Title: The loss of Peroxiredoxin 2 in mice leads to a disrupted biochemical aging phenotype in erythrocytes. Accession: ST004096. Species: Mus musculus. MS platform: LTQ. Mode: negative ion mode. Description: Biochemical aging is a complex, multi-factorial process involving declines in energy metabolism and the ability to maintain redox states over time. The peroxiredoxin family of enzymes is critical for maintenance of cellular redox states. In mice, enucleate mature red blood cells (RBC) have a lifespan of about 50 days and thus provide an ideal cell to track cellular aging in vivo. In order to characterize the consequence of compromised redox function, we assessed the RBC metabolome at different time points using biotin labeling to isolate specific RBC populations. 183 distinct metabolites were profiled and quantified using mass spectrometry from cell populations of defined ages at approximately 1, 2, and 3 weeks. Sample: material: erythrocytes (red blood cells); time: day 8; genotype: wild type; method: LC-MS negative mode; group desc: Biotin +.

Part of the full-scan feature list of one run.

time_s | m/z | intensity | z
390 | 421.1 | 1.4e3 | -
390 | 327.4 | 1.3e3 | -
390 | 389.0 | 1.0e3 | -
390 | 482.5 | 9.7e2 | -
390 | 506.2 | 1.1e3 | -
390 | 583.6 | 1.1e3 | -
391 | 372.8 | 1.9e3 | -
391 | 516.5 | 1.0e3 | -
391 | 382.6 | 1.5e3 | -
391 | 288.9 | 1.4e3 | -
391 | 552.0 | 9.5e2 | -
392 | 363.3 | 2.6e3 | -
392 | 462.4 | 1.4e3 | -
392 | 483.8 | 1.4e3 | -
392 | 414.7 | 1.3e3 | -
392 | 312.6 | 1.9e3 | -
392 | 274.0 | 1.7e3 | -
392 | 329.4 | 1.5e3 | -
392 | 478.7 | 1.1e3 | -
392 | 240.4 | 1.1e3 | -
392 | 599.8 | 1.0e3 | -
392 | 368.8 | 9.8e2 | -
392 | 558.2 | 9.7e2 | -
393 | 250.4 | 3.0e3 | -
393 | 264.2 | 1.8e3 | -
393 | 332.8 | 1.7e3 | -
393 | 278.3 | 1.6e3 | -
393 | 567.1 | 9.5e2 | -
393 | 298.3 | 1.5e3 | -
393 | 263.2 | 1.1e3 | -
394 | 328.3 | 1.1e3 | -
394 | 356.8 | 9.6e2 | -
394 | 274.8 | 2.3e3 | -
394 | 344.0 | 1.6e3 | -
394 | 288.3 | 1.4e3 | -
395 | 246.0 | 5.7e3 | -
395 | 272.7 | 2.3e3 | -
395 | 362.7 | 1.4e3 | -
395 | 350.2 | 2.2e3 | -
395 | 313.9 | 1.8e3 | -
